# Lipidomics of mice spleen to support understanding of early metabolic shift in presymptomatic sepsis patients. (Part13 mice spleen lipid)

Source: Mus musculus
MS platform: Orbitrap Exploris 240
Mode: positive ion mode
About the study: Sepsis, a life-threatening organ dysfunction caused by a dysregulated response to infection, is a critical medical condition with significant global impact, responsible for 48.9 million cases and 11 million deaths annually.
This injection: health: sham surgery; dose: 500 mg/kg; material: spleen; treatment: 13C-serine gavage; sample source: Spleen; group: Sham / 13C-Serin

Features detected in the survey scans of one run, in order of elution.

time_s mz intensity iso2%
195 464.374 8.8e5 -
195 413.266 7.2e5 -
195 436.342 3.8e5 -
195 450.358 2.8e5 -
195 512.416 2.6e5 -
196 447.099 3.4e6 22
196 503.108 3.4e6 26
196 582.207 1.9e6 36
196 575.105 1.7e6 35
196 559.131 1.7e6 29
196 415.037 1.0e6 21
196 976.534 3.2e5 57
196 536.164 3.0e5 -
196 621.101 2.9e5 -
197 507.103 2.3e6 33
197 778.211 1.8e6 58
197 596.223 9.6e5 42
197 527.402 4.2e5 -
197 552.161 3.8e5 -
197 568.192 2.1e6 31
197 656.226 1.8e6 37
197 505.086 5.9e5 -
197 649.124 4.3e5 -
197 431.068 4.2e5 22
197 684.257 3.7e5 -
197 650.124 3.4e5 -
197 614.170 3.0e5 -
197 651.123 2.4e5 67
197 642.210 2.4e5 -
198 521.117 1.5e6 36
198 632.194 5.9e5 -
198 764.159 4.7e5 49
198 633.149 4.4e5 30
198 672.243 2.4e5 -
199 688.162 8.8e5 43
199 505.390 3.5e5 -
200 259.190 2.5e6 -
200 430.389 2.1e6 4
200 409.272 2.1e6 5
200 763.606 5.8e5 -
200 241.180 5.5e5 -
200 388.342 4.4e5 -
201 593.158 1.7e6 36
201 840.159 5.9e5 53
201 690.141 3.3e5 -
201 691.142 2.5e5 -
202 588.447 2.9e5 -
203 524.130 6.0e5 31
204 778.211 9.8e5 56
204 452.446 6.5e5 -
205 340.284 2.7e5 -
206 297.082 3.4e6 -
206 355.070 2.4e6 16
206 461.151 8.6e5 35
206 298.082 7.4e5 -
206 506.209 7.0e5 29
206 499.107 5.9e5 44
206 221.084 4.5e5 -
206 299.078 4.4e5 -
206 482.173 4.3e5 -
206 239.095 3.4e5 -
206 479.373 3.1e5 -
206 552.462 2.9e5 -
206 375.095 2.4e5 -
207 593.158 2.2e6 -
207 299.062 1.6e6 -
207 649.124 7.1e5 -
207 429.089 7.0e5 24
207 633.148 5.5e5 -
207 281.051 5.4e5 -
207 684.257 5.3e5 -
207 634.148 3.7e5 -
207 300.061 3.5e5 -
207 301.058 2.5e5 -
207 759.567 2.5e5 -
207 656.226 3.1e6 -
207 521.118 2.3e6 25
207 431.068 1.9e6 27
207 594.158 1.4e6 -
207 670.242 1.0e6 -
207 611.168 9.1e5 -
207 612.167 6.8e5 28
207 579.106 3.6e5 -
207 503.107 3.5e5 31
208 635.128 3.1e6 41
208 651.102 2.5e6 42
208 672.219 2.4e6 47
208 686.234 9.8e5 42
208 523.096 6.2e5 -
208 656.191 5.5e5 -
208 638.127 4.7e5 -
208 644.189 4.3e5 -
208 640.231 4.1e5 26
208 563.074 4.0e5 50
208 524.095 3.6e5 -
208 566.176 3.4e5 -
211 512.467 4.5e5 -
211 558.406 4.3e5 -
212 690.140 7.6e5 50
213 518.376 4.8e5 -
213 532.391 2.9e5 -
214 546.407 3.0e6 8
214 473.318 1.4e6 -
214 584.451 5.0e5 -
214 772.615 2.5e5 -
215 299.062 2.8e6 -
215 580.192 1.6e6 37
215 297.082 1.2e6 15
215 559.074 1.0e6 47
215 503.108 9.1e5 -
215 281.052 6.5e5 -
215 504.108 5.2e5 -
215 300.061 5.0e5 -
215 225.043 4.4e5 -
215 301.058 3.3e5 -
215 526.431 3.1e5 -
215 543.100 3.0e5 -
215 564.160 3.0e5 -
215 288.922 3.0e5 -
215 203.086 2.6e5 -
215 223.064 1.4e6 -
215 388.394 1.0e6 -
215 552.160 3.7e5 -
215 838.178 2.8e5 66
215 505.106 2.8e5 -
216 688.198 5.4e5 56
216 852.230 2.9e5 52
217 355.070 1.2e6 17
217 478.178 1.2e6 26
217 499.107 3.2e5 39
218 362.298 2.7e6 -
219 688.162 8.0e5 -
219 689.163 5.7e5 29
220 562.402 8.9e5 8
220 489.313 4.1e5 -
221 518.376 2.4e6 -
221 497.258 7.8e5 -
222 481.284 1.5e6 -
224 716.229 2.6e6 -
224 743.240 3.5e6 -
224 227.452 2.4e6 -
224 227.022 1.7e6 -
225 519.139 2.8e6 -
225 717.231 2.1e6 -
225 520.138 2.0e6 -
225 224.063 1.7e6 -
226 431.087 1.3e6 -
228 633.151 2.7e6 -
228 649.123 2.2e6 -
228 522.118 1.6e6 -
228 670.242 1.1e6 42
229 651.121 5.8e5 -
230 368.425 5.4e5 -
230 852.230 3.6e5 -
230 538.146 2.6e5 -
231 572.423 2.6e6 -
231 499.334 1.3e6 -
231 224.128 7.8e5 -
231 544.392 5.3e5 -
232 354.409 1.9e6 -
232 612.165 4.1e5 -
232 798.562 2.4e5 -
233 669.155 7.9e5 54
233 709.145 5.1e5 47
233 748.239 2.5e5 -
236 422.294 4.2e5 -
236 860.544 1.4e6 18
236 360.324 1.2e6 -
236 560.423 5.0e5 -
236 321.315 3.8e5 -
236 487.334 2.9e5 -
237 744.224 6.1e5 -
237 716.193 3.5e5 -
237 717.194 2.7e5 31
241 836.254 4.1e5 61
242 822.147 2.4e6 61
242 593.158 9.0e5 -
242 594.158 5.7e5 -
242 850.179 4.5e5 70
242 371.240 3.7e5 -
242 780.190 2.6e5 -
242 214.918 2.5e5 -
242 764.181 2.4e5 -
243 732.223 3.4e6 50
243 760.255 2.6e6 55
243 706.193 2.4e6 22
243 746.238 1.6e6 55
243 709.148 1.5e6 48
243 586.438 1.3e6 9
243 513.349 9.2e5 -
243 726.122 5.0e5 -
243 595.159 3.9e5 -
243 419.316 3.0e5 -
243 558.404 2.5e5 -
243 572.421 2.4e5 -
243 864.195 2.4e5 61
243 725.121 6.6e5 -
243 727.119 3.8e5 30
245 538.181 2.6e6 35
245 429.089 4.7e5 22
245 852.230 1.5e6 74
245 398.399 6.4e5 -
245 543.509 6.4e5 -
246 470.420 1.3e6 -
246 492.403 6.4e5 -
247 730.245 2.7e6 45
247 723.143 8.7e5 74
247 578.128 6.0e5 -
247 684.202 2.7e5 -
247 338.342 2.8e6 -
247 505.087 1.7e6 37
247 685.186 1.1e6 52
247 707.169 1.1e6 -
247 577.127 9.1e5 -
247 708.169 8.8e5 -
247 489.055 8.6e5 31
247 675.677 6.2e5 -
247 312.326 5.4e5 -
247 746.260 4.6e5 -
248 612.164 4.0e5 -
248 447.118 2.7e5 -
249 836.544 2.5e6 13
249 355.070 6.3e5 -
249 819.516 5.1e5 -
249 446.121 4.8e5 -
249 373.099 4.5e5 -
249 415.037 3.9e5 -
249 652.285 2.9e5 -
249 841.498 2.6e5 -
249 356.070 2.6e5 -
249 202.078 3.2e6 -
249 371.101 2.6e6 -
249 503.107 2.1e6 32
249 638.271 1.7e6 49
249 299.062 1.6e6 15
249 617.152 7.9e5 -
249 536.165 5.2e5 -
249 209.102 5.0e5 -
249 623.235 4.2e5 -
249 601.180 3.9e5 -
249 281.053 3.3e5 -
249 282.905 3.2e5 -
249 581.198 3.2e5 -
249 288.922 3.0e5 -
249 633.150 2.8e5 -
249 602.179 2.7e5 -
249 424.364 2.6e5 -
249 611.239 2.5e5 -
250 599.149 1.1e6 25
250 593.158 1.0e6 -
250 203.086 7.3e5 -
250 618.154 5.8e5 -
250 619.151 5.6e5 -
250 763.180 5.0e5 -
250 579.197 4.5e5 -
250 223.060 3.7e5 -
250 598.285 3.7e5 -
250 610.239 2.9e5 -
250 650.125 2.5e5 -
251 1006.767 1.0e6 -
251 336.260 4.2e5 -
251 759.903 2.4e5 -
251 935.643 2.4e5 -
251 822.147 2.0e6 59
251 656.226 5.8e5 54
251 649.124 3.1e5 -
252 764.180 3.0e5 -
253 642.211 2.8e6 40
255 852.230 9.8e5 66
255 724.143 2.5e5 -
256 730.245 1.2e6 -
256 758.276 7.6e5 50
256 685.187 7.3e5 65
256 707.170 3.2e5 45
256 733.245 3.0e5 -
257 812.544 2.4e6 15
257 795.517 5.9e5 12
257 817.499 4.0e5 -
258 538.181 2.0e6 36
259 431.105 3.3e5 31
261 808.224 6.6e5 -
261 598.149 6.5e5 36
261 886.559 6.1e5 21
261 516.426 4.6e5 -
261 726.530 2.8e6 15
261 488.395 1.2e6 -
261 698.499 7.2e5 17
261 794.209 6.3e5 -
261 712.516 5.1e5 -
261 856.512 4.8e5 20
261 544.457 4.4e5 -
261 788.195 4.0e5 -
261 493.350 3.1e5 -
261 926.249 2.8e5 63
261 509.324 2.8e5 -
262 822.147 2.6e6 59
262 670.468 2.2e6 11
262 850.179 4.8e5 76
262 838.560 3.4e5 22
262 653.441 3.0e5 -
262 574.438 2.7e5 -
262 864.194 2.6e5 76
263 727.143 1.3e6 55
263 714.250 1.1e6 47
263 429.089 6.2e5 -
264 783.110 2.4e6 62
264 804.227 1.8e6 63
264 503.887 1.2e6 -
264 818.242 8.5e5 71
264 1006.768 4.4e5 -
264 767.135 4.2e5 63
264 852.230 7.3e5 -
264 747.152 2.9e5 -
264 789.197 2.5e5 -
264 795.209 2.5e5 -
265 667.177 1.8e6 45
265 707.169 3.5e5 47
265 822.237 3.1e5 -
265 810.223 2.5e5 -
266 780.191 1.8e6 59
266 836.254 8.2e5 53
266 771.517 6.1e5 15
266 758.276 5.9e5 61
266 496.473 4.1e5 -
266 788.544 1.6e6 14
266 745.154 4.6e5 -
266 337.274 3.0e5 -
267 239.095 7.0e5 -
267 526.431 2.4e5 -
268 535.170 7.1e5 39
268 221.084 6.6e5 -
268 1029.226 3.8e5 52
268 422.399 1.8e6 6
268 580.228 1.6e6 36
268 355.070 1.4e6 14
268 972.163 1.2e6 78
268 573.125 3.5e5 47
268 1028.227 3.1e5 -
268 431.068 2.5e5 -
270 806.507 3.2e5 -
270 219.174 2.7e5 -
271 829.584 3.3e6 17
271 843.602 1.3e6 19
271 857.615 1.0e6 18
271 842.579 4.5e5 -
271 828.566 2.7e5 -
271 505.086 2.6e5 -
272 300.145 3.6e5 -
272 714.249 5.1e5 36
273 751.619 3.4e6 11
273 823.604 6.9e5 -
273 836.201 4.5e5 50
273 412.306 3.4e5 -
274 376.313 3.0e6 -
274 640.195 2.9e6 42
274 299.062 1.3e6 12
274 633.092 3.3e5 -
274 762.217 3.0e5 36
274 614.227 2.6e5 -
274 202.078 1.9e6 -
274 297.082 9.2e5 13
274 654.210 7.6e5 34
274 614.096 4.3e5 -
274 203.086 3.3e5 -
275 862.560 8.8e5 -
275 281.052 2.5e5 -
276 778.210 4.1e5 51
276 838.560 2.6e5 -
276 658.439 8.2e5 17
276 806.243 6.2e5 48
276 585.349 3.6e5 -
276 626.180 3.1e5 -
276 834.274 2.6e5 -
276 736.544 2.5e5 -
277 832.511 4.0e5 -
278 783.165 2.8e5 56
278 743.174 5.9e5 -
278 490.233 5.3e5 17
278 744.175 4.6e5 -
278 745.175 3.9e5 19
279 653.124 3.2e5 45
281 888.575 5.6e5 -
282 580.228 7.3e5 -
284 838.560 1.3e6 -
285 356.070 3.1e6 -
285 285.009 2.4e6 -
285 520.139 2.4e6 -
285 791.249 1.9e6 -
285 827.243 1.7e6 -
285 225.043 3.3e6 -
285 297.082 3.2e6 -
285 227.451 2.5e6 -
286 519.139 3.4e6 -
286 503.107 3.3e6 -
286 761.210 2.4e6 -
286 268.978 2.2e6 -
286 357.067 2.1e6 -
287 223.063 3.1e6 -
287 792.246 2.0e6 -
288 281.051 2.3e6 -
